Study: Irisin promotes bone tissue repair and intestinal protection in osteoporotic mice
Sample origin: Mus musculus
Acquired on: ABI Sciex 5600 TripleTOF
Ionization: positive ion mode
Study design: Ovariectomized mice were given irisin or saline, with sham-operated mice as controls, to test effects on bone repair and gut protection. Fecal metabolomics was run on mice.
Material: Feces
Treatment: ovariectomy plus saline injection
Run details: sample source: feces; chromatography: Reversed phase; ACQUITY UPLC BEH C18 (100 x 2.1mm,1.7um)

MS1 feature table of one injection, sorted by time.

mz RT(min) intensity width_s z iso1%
82.5376 5.87 9.5e5 23 - -
122.5472 5.87 9.4e5 30 - -
111.5221 5.87 8.8e5 10 - -
227.2007 5.87 8.4e5 8 - -
90.5074 5.87 7.1e5 41 - -
139.0178 5.88 1.3e6 48 - -
99.5126 5.88 1.3e6 29 - -
167.0703 5.88 1.3e6 11 - -
91.0280 5.88 8.4e5 28 - -
99.1001 5.88 8.1e5 51 - -
275.1287 5.88 7.6e5 15 - -
195.1017 5.89 6.5e6 9 1 10
112.0181 5.89 3.6e6 25 - -
443.3525 5.89 2.7e6 13 1 31
433.3312 5.90 1.4e6 6 1 27
452.2773 5.92 3.2e6 6 1 24
410.2670 5.92 1.2e6 5 - -
349.3215 5.94 1.6e6 10 - -
316.6723 5.94 1.3e6 6 2 37
408.2572 5.94 1.2e6 5 - -
367.3686 5.94 1.2e6 5 - -
466.3525 5.95 1.4e6 6 1 29
260.1290 5.95 8.7e5 8 - -
412.3419 5.95 8.1e5 8 - -
432.3326 5.96 9.8e5 7 - -
137.0597 5.97 4.1e6 6 - -
427.3210 5.99 3.8e6 8 1 34
381.3470 5.99 8.9e5 8 - -
390.3479 5.99 7.8e5 6 - -
493.2927 6.00 3.8e6 35 1 30
400.3782 6.00 1.8e6 4 1 30
284.2947 6.00 1.3e6 4 - -
512.3066 6.01 1.2e6 34 - -
87.2876 6.02 6.4e6 3 - -
432.3683 6.02 1.4e6 12 - -
87.2866 6.02 1.2e6 6 - -
357.2425 6.02 9.0e5 4 - -
489.2493 6.02 8.3e5 20 - -
529.2723 6.02 7.8e5 19 - -
119.0897 6.02 7.3e5 20 - -
312.3261 6.03 6.3e6 5 1 22
310.3104 6.03 6.1e6 4 1 25
277.6669 6.03 8.5e5 21 - -
306.1464 6.03 7.6e5 3 - -
245.6456 6.04 2.0e6 19 2 25
611.2863 6.04 1.7e6 5 1 32
475.2819 6.04 1.4e6 41 - -
443.3158 6.05 7.2e6 6 1 34
87.3991 6.05 7.0e6 5 - -
412.2733 6.05 3.7e6 16 2 67
353.2689 6.05 2.9e6 13 1 22
582.3425 6.05 2.2e6 8 1 34
87.5106 6.05 1.7e6 5 - -
95.0858 6.06 4.8e6 8 - -
608.9211 6.06 3.8e6 12 2 56
466.2926 6.06 3.4e6 6 1 27
177.1273 6.06 1.2e6 21 - -
451.3192 6.06 9.6e5 11 - -
119.0856 6.08 6.7e6 5 1 10
511.3032 6.08 4.0e6 35 - -
488.2460 6.08 2.3e6 21 - -
131.0855 6.08 2.1e6 12 - -
169.1222 6.08 1.5e6 14 - -
580.3418 6.08 1.1e6 5 - -
518.3245 6.08 1.0e6 10 1 53
129.0699 6.08 9.8e5 14 - -
546.3535 6.08 9.4e5 13 - -
193.1222 6.08 9.3e5 20 - -
289.2163 6.08 8.8e5 9 - -
297.2574 6.08 7.2e5 8 - -
195.1379 6.09 7.3e6 11 1 10
450.3572 6.09 6.3e6 5 1 24
133.1011 6.09 5.1e6 10 1 11
121.1012 6.09 5.1e6 10 1 11
107.0857 6.09 5.1e6 10 1 11
175.1481 6.09 4.8e6 10 1 14
147.1167 6.09 4.7e6 9 1 14
221.1536 6.09 4.6e6 17 1 18
161.1324 6.09 4.4e6 9 1 16
203.1794 6.09 3.9e6 12 1 16
149.1324 6.09 3.9e6 10 - -
93.0702 6.09 3.8e6 5 - -
444.3685 6.09 3.8e6 6 1 30
87.5107 6.09 3.2e6 3 - -
145.1011 6.09 2.8e6 8 - -
839.5106 6.09 2.8e6 6 1 50
201.1636 6.09 2.6e6 10 - -
398.3043 6.09 2.5e6 7 1 32
237.1849 6.09 2.4e6 12 - -
235.1692 6.09 2.2e6 14 - -
550.3867 6.09 2.1e6 14 1 31
249.1849 6.09 1.8e6 14 - -
167.1066 6.09 1.8e6 14 - -
365.1045 6.09 1.5e6 8 - -
89.3189 6.09 1.5e6 12 - -
491.2748 6.09 1.3e6 8 - -
431.2552 6.09 1.2e6 5 - -
823.5419 6.09 1.2e6 7 1 56
115.0543 6.09 1.1e6 5 - -
438.3569 6.09 1.0e6 4 - -
173.1324 6.09 9.7e5 12 - -
217.1951 6.09 8.9e5 12 - -
416.3148 6.09 8.0e5 5 - -
514.3162 6.09 7.7e5 8 - -
614.3299 6.09 7.7e5 6 - -
99.1361 6.09 7.6e5 5 - -
767.5813 6.10 6.9e6 5 1 47
135.1168 6.10 6.4e6 10 1 12
321.2574 6.10 6.4e6 10 1 31
832.5696 6.10 6.0e6 10 1 39
189.1637 6.10 5.1e6 10 1 19
229.1951 6.10 4.9e6 9 1 21
608.4195 6.10 4.9e6 12 1 43
410.3270 6.10 3.7e6 5 - -
275.2004 6.10 3.2e6 11 1 18
247.1692 6.10 3.1e6 9 1 17
207.1378 6.10 2.9e6 11 1 14
159.1167 6.10 2.5e6 10 - -
163.1480 6.10 2.0e6 12 - -
263.2004 6.10 1.9e6 12 - -
117.0700 6.10 1.6e6 10 - -
804.5661 6.10 1.6e6 9 2 110
187.1480 6.10 1.4e6 13 - -
209.1535 6.10 1.4e6 12 - -
462.2592 6.10 1.3e6 5 - -
533.2848 6.10 1.3e6 10 - -
366.3368 6.10 1.3e6 5 - -
531.2725 6.10 1.2e6 19 - -
433.2887 6.10 1.2e6 14 - -
257.2264 6.10 1.1e6 10 - -
163.1117 6.10 1.1e6 14 - -
861.5858 6.10 1.0e6 10 1 63
287.2002 6.10 1.0e6 10 - -
903.5954 6.10 9.5e5 13 - -
143.0854 6.10 9.1e5 12 - -
153.0910 6.10 8.2e5 22 - -
241.1950 6.10 8.1e5 8 - -
422.2664 6.10 7.9e5 13 - -
229.1586 6.10 7.6e5 9 - -
128.0621 6.10 7.1e5 15 - -
185.1324 6.10 7.0e5 7 - -
181.1222 6.11 2.8e6 13 - -
122.0813 6.11 2.8e6 26 - -
261.1849 6.11 2.4e6 8 - -
192.0654 6.11 2.4e6 8 - -
146.0599 6.11 2.2e6 9 - -
301.2161 6.11 1.7e6 16 - -
604.3241 6.11 1.7e6 6 - -
157.1011 6.11 1.0e6 10 - -
335.2218 6.11 9.7e5 18 - -
155.0102 6.11 9.6e5 33 - -
564.3319 6.11 7.4e5 6 - -
413.2660 6.12 6.9e6 6 1 35
87.0637 6.12 1.5e6 5 - -
782.5675 6.12 1.3e6 10 - -
765.5647 6.12 9.4e5 3 - -
837.4953 6.12 8.9e5 7 - -
222.1126 6.12 8.1e5 19 - -
532.2768 6.12 7.8e5 15 - -
87.1752 6.12 7.7e5 4 - -
806.5636 6.12 7.0e5 8 - -
337.2525 6.13 4.2e6 5 1 21
429.2401 6.13 2.3e6 5 1 31
411.2651 6.13 1.8e6 6 2 62
98.9845 6.13 1.7e6 42 - -
607.4119 6.13 1.7e6 9 2 102
781.5600 6.13 1.4e6 3 - -
256.1457 6.13 1.3e6 15 - -
344.3520 6.13 1.1e6 10 - -
456.3194 6.13 8.8e5 5 - -
334.3105 6.13 8.6e5 8 - -
436.3424 6.13 8.0e5 7 - -
247.0578 6.14 1.6e6 47 - -
432.7867 6.16 2.0e6 16 - -
293.2110 6.17 3.0e6 12 1 22
372.3106 6.17 3.0e6 8 - -
526.2930 6.17 1.1e6 10 - -
843.6338 6.17 1.0e6 8 1 57
268.2999 6.17 7.0e5 12 - -
415.3208 6.18 3.9e6 14 1 28
468.3689 6.18 2.0e6 10 1 29
248.1484 6.18 1.2e6 21 - -
436.2825 6.18 1.0e6 8 - -
490.2465 6.18 9.1e5 20 - -
140.0682 6.19 1.6e6 18 - -
397.3103 6.20 3.6e6 13 1 20
236.6401 6.20 1.5e6 27 - -
516.3062 6.20 1.3e6 7 - -
81.0704 6.21 7.0e6 4 - -
284.2946 6.21 1.8e6 5 - -
557.5617 6.21 1.1e6 10 - -
452.3132 6.22 5.4e6 6 1 24
478.2926 6.22 5.4e6 6 1 21
351.2533 6.22 3.6e6 15 - -
313.2736 6.22 3.5e6 8 1 20
279.2844 6.22 3.3e6 10 - -
502.2925 6.22 2.6e6 6 1 32
441.3000 6.22 1.4e6 10 1 27
317.2112 6.22 1.4e6 9 - -
411.3584 6.24 7.0e6 6 1 23
